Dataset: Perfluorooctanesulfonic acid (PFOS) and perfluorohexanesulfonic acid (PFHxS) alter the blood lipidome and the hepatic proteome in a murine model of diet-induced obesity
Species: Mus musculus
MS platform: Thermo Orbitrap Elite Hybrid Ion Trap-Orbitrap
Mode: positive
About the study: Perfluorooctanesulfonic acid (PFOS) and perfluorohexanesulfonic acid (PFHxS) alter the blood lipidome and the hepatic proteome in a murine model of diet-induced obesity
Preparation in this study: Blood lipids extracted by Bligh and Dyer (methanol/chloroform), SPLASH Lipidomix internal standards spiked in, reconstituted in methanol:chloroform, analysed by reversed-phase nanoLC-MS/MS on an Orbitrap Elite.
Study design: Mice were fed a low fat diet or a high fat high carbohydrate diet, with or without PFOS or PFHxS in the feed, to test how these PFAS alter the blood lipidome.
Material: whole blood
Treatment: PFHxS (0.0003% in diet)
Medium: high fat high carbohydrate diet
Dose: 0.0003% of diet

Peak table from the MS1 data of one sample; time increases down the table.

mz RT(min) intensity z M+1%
644.360 25.65 1.8e4 2 56
650.396 25.65 1.7e4 2 62
655.351 25.65 1.0e4 2 55
652.343 25.65 3.4e3 2 67
698.888 25.65 1.1e3 - -
514.298 25.68 1.1e3 2 65
670.174 25.68 9.2e2 - -
775.706 25.68 8.4e2 - -
429.909 25.68 7.7e2 - -
704.877 25.68 7.6e2 - -
703.843 25.71 1.3e3 - -
525.289 25.71 9.9e2 - -
444.564 25.71 9.9e2 - -
681.861 25.73 3.8e3 2 65
522.811 25.73 1.5e3 - -
706.320 25.73 9.3e2 2 53
662.796 25.73 7.9e2 - -
673.348 25.76 4.2e3 2 67
692.852 25.76 2.4e3 2 68
684.339 25.76 1.4e3 2 85
432.090 25.76 9.5e2 - -
675.304 25.76 8.1e2 - -
704.345 25.78 8.4e2 - -
690.374 25.81 2.6e3 2 68
701.365 25.81 1.9e3 2 62
502.814 25.83 1.5e3 2 44
666.373 25.86 1.0e4 2 76
494.301 25.86 1.5e3 2 53
647.287 25.86 8.8e2 - -
672.409 25.91 1.1e4 2 54
674.887 25.91 1.0e4 2 69
677.364 25.91 4.4e3 2 86
674.355 25.91 1.8e3 2 73
444.585 25.91 1.6e3 3 54
442.933 25.91 1.4e3 3 52
459.239 25.91 1.3e3 3 66
434.882 25.97 3.9e3 - -
712.387 25.97 2.0e3 2 66
356.073 25.97 1.9e3 - -
723.378 25.97 1.3e3 - -
436.879 25.97 1.0e3 - -
448.608 25.97 7.7e2 - -
437.258 25.99 1.4e3 3 106
431.892 25.99 1.2e3 - -
695.361 26.04 3.0e3 2 78
714.865 26.04 1.9e3 2 100
706.352 26.04 1.1e3 2 85
433.047 26.04 7.9e2 - -
703.874 26.09 2.6e3 2 69
685.909 26.11 1.5e4 2 68
696.900 26.11 7.0e3 2 71
688.386 26.11 6.1e3 2 66
694.422 26.11 6.0e3 2 75
473.915 26.11 1.6e3 - -
464.936 26.11 1.3e3 3 94
472.263 26.11 9.2e2 - -
699.378 26.15 3.5e3 2 61
457.608 26.15 2.0e3 - -
524.828 26.15 1.6e3 2 70
459.260 26.15 1.5e3 3 96
516.314 26.15 1.2e3 2 69
669.300 26.15 1.2e3 2 43
466.587 26.15 9.6e2 - -
720.900 26.15 9.0e2 2 52
451.933 26.17 3.1e3 3 70
463.284 26.17 1.2e3 3 64
723.880 26.17 1.0e3 - -
697.317 26.17 9.8e2 2 65
708.309 26.17 9.7e2 - -
726.389 26.20 1.5e3 - -
483.256 26.20 1.1e3 - -
695.927 26.20 8.0e2 - -
457.943 26.22 2.0e3 - -
409.220 26.22 1.5e3 - -
694.840 26.22 8.7e2 - -
705.831 26.22 7.8e2 - -
734.400 26.25 1.8e3 2 63
413.077 26.27 2.3e3 - -
745.391 26.27 1.6e3 - -
686.327 26.27 1.1e3 - -
566.838 26.27 8.6e2 - -
430.888 26.31 1.4e4 - -
432.885 26.31 1.0e4 - -
428.891 26.31 6.5e3 - -
718.913 26.31 3.5e3 2 73
466.608 26.31 2.9e3 - -
717.374 26.31 2.2e3 2 86
721.390 26.31 2.0e3 2 58
736.878 26.31 1.3e3 2 67
467.277 26.31 1.1e3 - -
432.090 26.31 1.1e3 - -
486.939 26.31 1.0e3 - -
699.409 26.33 1.2e4 2 76
725.887 26.33 2.1e3 1 37
488.590 26.33 1.2e3 3 88
707.922 26.37 8.4e3 2 56
710.400 26.37 3.0e3 2 82
716.435 26.40 3.3e3 2 73
466.943 26.40 2.2e3 - -
546.840 26.40 2.1e3 2 60
538.327 26.40 1.8e3 2 65
472.284 26.40 1.8e3 3 95
473.936 26.40 1.6e3 3 69
479.611 26.40 1.5e3 - -
540.159 26.40 1.4e3 - -
477.959 26.40 1.2e3 - -
719.916 26.40 9.0e2 - -
708.340 26.47 8.7e2 2 77
699.826 26.47 7.9e2 - -
727.845 26.49 8.2e2 2 81
756.414 26.51 1.4e3 2 59
479.946 26.51 8.6e2 - -
710.817 26.51 8.0e2 2 60
721.422 26.54 5.1e3 2 83
492.635 26.54 1.4e3 3 86
747.900 26.54 1.3e3 2 67
716.853 26.54 1.1e3 - -
719.331 26.54 8.5e2 - -
691.313 26.54 8.3e2 2 98
740.926 26.56 2.6e3 2 66
739.387 26.56 1.6e3 2 73
732.413 26.56 1.6e3 2 86
729.935 26.59 4.4e3 2 82
481.284 26.59 2.3e3 3 72
488.611 26.59 9.7e2 3 100
494.286 26.59 9.1e2 3 117
758.892 26.59 8.3e2 - -
738.448 26.61 2.0e3 2 96
486.959 26.61 1.7e3 3 79
523.114 26.61 1.6e3 - -
743.403 26.61 1.2e3 - -
371.315 26.64 2.1e3 1 27
560.341 26.64 1.4e3 2 56
503.265 26.64 1.1e3 - -
365.193 26.64 8.5e2 - -
487.628 26.64 7.6e2 - -
356.073 26.67 2.2e3 - -
568.854 26.67 1.2e3 2 100
469.329 26.67 8.6e2 - -
741.344 26.67 7.8e2 - -
743.936 26.71 1.7e3 - -
501.635 26.71 1.6e3 3 73
495.959 26.73 1.6e3 3 79
467.262 26.73 1.0e3 - -
761.400 26.73 8.3e2 2 86
751.948 26.76 1.5e3 2 95
360.032 26.76 9.5e2 - -
429.895 26.76 8.4e2 - -
743.435 26.82 2.6e3 1 30
762.939 26.82 8.8e2 - -
749.857 26.84 9.0e2 - -
769.913 26.87 9.7e2 - -
503.286 26.87 9.4e2 - -
414.061 26.89 9.9e2 - -
430.888 26.93 1.8e4 1 9
428.891 26.93 9.3e3 - -
452.870 26.93 6.7e3 - -
434.882 26.93 6.1e3 - -
454.867 26.93 5.0e3 - -
450.873 26.93 2.0e3 - -
456.864 26.93 1.9e3 - -
436.879 26.93 1.6e3 - -
389.251 26.93 1.0e3 - -
582.353 26.95 1.0e3 - -
590.867 26.98 1.5e3 - -
1013.516 27.00 1.2e3 2 84
676.348 27.00 9.7e2 - -
516.644 27.00 7.9e2 - -
510.634 27.03 1.1e3 3 76
765.448 27.03 9.4e2 2 102
584.356 27.05 8.0e2 - -
430.888 27.11 1.1e4 - -
432.885 27.11 1.1e4 - -
428.891 27.11 6.6e3 - -
434.883 27.11 4.1e3 - -
452.870 27.11 2.8e3 - -
436.879 27.11 1.2e3 - -
523.637 27.11 8.5e2 - -
612.880 27.21 1.5e3 - -
525.310 27.21 8.9e2 - -
530.985 27.21 8.7e2 3 88
604.367 27.21 8.2e2 - -
516.310 27.21 8.0e2 - -
584.152 27.23 9.7e2 - -
452.870 27.33 2.4e3 - -
430.888 27.35 8.2e3 - -
432.885 27.35 7.5e3 1 8
428.891 27.35 4.1e3 - -
456.864 27.35 9.4e2 - -
594.340 27.35 9.0e2 - -
539.985 27.40 1.0e3 - -
634.893 27.48 9.5e2 - -
600.868 27.50 8.6e2 - -
355.127 27.52 7.9e2 - -
610.335 27.60 7.9e2 - -
525.644 27.60 7.6e2 - -
523.278 27.62 2.4e3 1 25
656.906 27.68 8.7e2 2 50
1113.288 27.72 8.9e2 - -
432.091 27.87 5.8e3 - -
395.241 27.87 1.1e3 - -
367.269 27.87 8.1e2 - -
475.267 27.87 7.6e2 - -
389.251 27.96 2.7e3 1 26
367.209 27.96 8.0e2 - -
379.209 27.99 7.7e2 - -
419.030 28.02 7.8e2 - -
430.888 28.14 1.1e4 1 10
428.891 28.14 5.0e3 - -
434.882 28.14 3.4e3 - -
452.870 28.14 3.1e3 - -
454.867 28.14 2.0e3 - -
450.873 28.14 1.1e3 - -
456.864 28.14 8.7e2 - -
414.073 28.20 7.8e2 - -
436.879 28.24 1.0e3 - -
552.330 28.27 9.5e2 - -
1111.290 28.29 1.1e3 1 92
449.121 28.29 8.7e2 - -
415.052 28.34 1.7e3 - -
1187.307 28.34 9.6e2 - -
576.330 28.37 8.8e2 - -
387.199 28.41 1.2e3 - -
430.888 28.49 1.2e4 1 11
428.891 28.49 6.5e3 - -
434.882 28.49 4.5e3 - -
452.870 28.49 3.8e3 - -
454.867 28.49 3.1e3 - -
450.873 28.49 2.1e3 - -
456.864 28.49 1.5e3 - -
356.073 28.51 2.4e3 - -
487.092 28.59 1.7e3 - -
518.324 28.59 8.1e2 - -
1186.309 28.61 8.4e2 - -
596.154 28.69 1.9e3 - -
436.879 28.69 8.4e2 - -
442.301 28.69 8.2e2 - -
430.888 28.73 1.2e4 - -
432.885 28.73 9.3e3 1 11
428.891 28.73 5.0e3 - -
452.870 28.73 4.0e3 - -
570.340 28.73 3.5e3 1 33
454.867 28.73 2.8e3 - -
450.873 28.73 2.1e3 - -
456.864 28.73 1.3e3 - -
454.867 28.97 3.0e3 - -
450.873 28.97 1.9e3 - -
431.225 28.97 1.6e3 - -
430.888 29.03 1.2e4 1 10
428.891 29.03 5.6e3 1 10
434.882 29.03 4.5e3 - -
452.870 29.03 4.1e3 - -
456.864 29.03 1.5e3 - -
567.314 29.06 1.1e3 - -
523.114 29.10 1.7e3 - -
393.225 29.27 2.4e3 - -
475.252 29.37 1.1e3 - -
365.157 29.41 1.0e3 - -
584.275 29.43 2.6e3 1 44
493.277 29.45 1.3e3 - -
606.257 29.45 1.2e3 - -
394.228 29.49 7.7e2 - -
381.188 29.49 7.7e2 - -
418.280 29.53 9.8e2 - -
690.159 29.53 7.7e2 - -
356.073 29.55 2.5e3 - -
580.124 29.55 1.1e3 - -
608.320 29.55 1.0e3 1 51
469.329 29.55 9.8e2 - -
579.352 29.55 8.3e2 3 61
564.140 29.58 4.6e3 1 37
452.870 29.58 1.9e3 - -
454.867 29.58 1.8e3 - -
450.873 29.58 9.9e2 - -
760.219 29.62 1.2e3 1 53
688.199 29.62 8.7e2 - -
527.069 29.62 8.3e2 - -
689.158 29.65 1.6e3 - -
477.282 29.67 1.1e3 - -
519.278 29.73 1.1e3 - -
514.322 29.73 1.0e3 - -
356.103 29.87 2.3e3 - -
597.152 29.90 8.5e2 - -
431.092 29.98 1.8e3 - -
392.241 29.98 8.1e2 - -
414.061 30.03 9.3e2 - -
558.348 30.06 1.3e3 - -
563.304 30.11 9.5e2 - -
430.888 30.32 1.6e4 1 10
428.891 30.32 8.5e3 1 8
434.882 30.32 5.6e3 - -
452.870 30.32 3.9e3 - -
454.867 30.32 2.9e3 - -
450.873 30.32 2.0e3 - -
436.879 30.32 1.4e3 - -
602.374 30.32 1.3e3 - -
607.330 30.32 8.9e2 - -
399.178 30.35 1.1e3 - -
356.073 30.40 2.5e3 - -
447.346 30.47 8.1e2 - -
430.888 30.55 1.6e4 - -
434.882 30.55 5.3e3 - -
454.867 30.55 4.5e3 - -
452.870 30.55 3.9e3 - -
389.251 30.55 1.5e3 - -
456.864 30.55 1.5e3 - -
433.889 30.55 1.1e3 - -
646.401 30.57 1.5e3 - -
730.422 30.57 8.8e2 - -
680.928 30.57 8.6e2 - -
732.966 30.57 7.9e2 - -
538.281 30.60 1.6e3 - -
480.278 30.60 1.1e3 - -
711.455 30.65 8.6e2 - -
425.311 30.67 8.7e2 - -
447.293 30.69 3.2e3 1 24
471.306 30.69 7.6e2 - -
658.915 30.72 7.6e2 - -
430.888 30.80 1.5e4 1 11
428.891 30.80 7.0e3 - -
434.882 30.80 5.1e3 - -
452.870 30.80 3.9e3 - -
356.073 30.80 2.4e3 - -
454.867 30.80 2.4e3 - -
450.873 30.80 1.5e3 - -
456.864 30.80 1.2e3 - -
774.448 30.80 1.1e3 - -
436.879 30.80 9.0e2 - -
690.427 30.85 1.3e3 - -
751.439 30.90 2.1e3 1 54
413.097 30.90 1.9e3 - -
935.448 30.94 1.3e3 - -
415.070 30.94 7.9e2 - -
584.356 30.96 3.2e3 1 32
373.220 30.99 1.8e3 - -
734.453 31.04 1.2e3 - -
597.133 31.04 9.8e2 - -
441.072 31.08 9.4e3 1 26
481.064 31.08 5.3e3 1 27
459.083 31.08 3.8e3 1 28
476.109 31.10 1.7e3 - -
389.194 31.10 7.7e2 - -
606.304 31.13 8.5e2 - -
419.030 31.13 8.2e2 - -
647.391 31.13 8.1e2 - -
363.022 31.13 7.8e2 - -
692.420 31.16 7.7e2 - -
653.143 31.19 1.3e3 - -
414.080 31.19 8.4e2 - -
778.479 31.24 1.1e3 - -
652.377 31.24 1.0e3 - -
674.390 31.31 1.0e3 2 62
491.261 31.33 1.2e3 - -
660.891 31.33 1.1e3 - -
670.174 31.33 1.1e3 - -
445.277 31.36 8.6e2 - -
454.867 31.40 1.8e3 - -
550.217 31.40 1.5e3 - -
450.873 31.40 1.3e3 - -
431.892 31.40 8.0e2 - -
414.061 31.43 9.0e3 1 24
713.430 31.43 8.9e2 2 109
696.403 31.43 8.0e2 2 107
454.053 31.48 2.3e3 1 26
432.072 31.53 1.5e3 - -
704.916 31.53 1.0e3 2 64
459.082 31.53 8.5e2 - -
449.097 31.53 8.2e2 - -
688.198 31.53 7.8e2 - -
718.416 31.56 8.2e2 - -
690.158 31.59 8.4e2 - -
353.194 31.59 7.7e2 - -
726.930 31.66 8.0e2 - -
387.098 31.74 1.3e3 - -
601.189 31.77 1.3e3 - -
607.210 31.77 1.2e3 - -
582.103 31.77 9.7e2 - -
552.272 31.77 7.8e2 - -
471.306 31.81 3.5e3 1 26
356.073 31.87 2.7e3 - -
596.356 31.87 1.7e3 - -
539.162 31.89 4.5e3 - -
637.093 31.89 7.7e2 - -
379.173 31.93 9.2e2 - -
493.030 31.95 1.0e3 - -
624.236 32.05 1.3e3 1 56
615.139 32.09 3.5e3 - -
584.356 32.09 2.3e3 - -
670.151 32.09 8.1e2 - -
557.095 32.09 8.0e2 - -
504.119 32.13 9.9e2 - -
538.162 32.18 1.5e4 - -
451.165 32.18 7.9e2 - -
664.197 32.20 2.8e3 1 49
832.240 32.20 8.1e2 - -
443.141 32.23 1.1e3 - -
540.158 32.25 1.6e3 - -
688.199 32.30 7.9e2 - -
714.429 32.34 1.0e3 - -
702.213 32.36 3.9e3 1 66
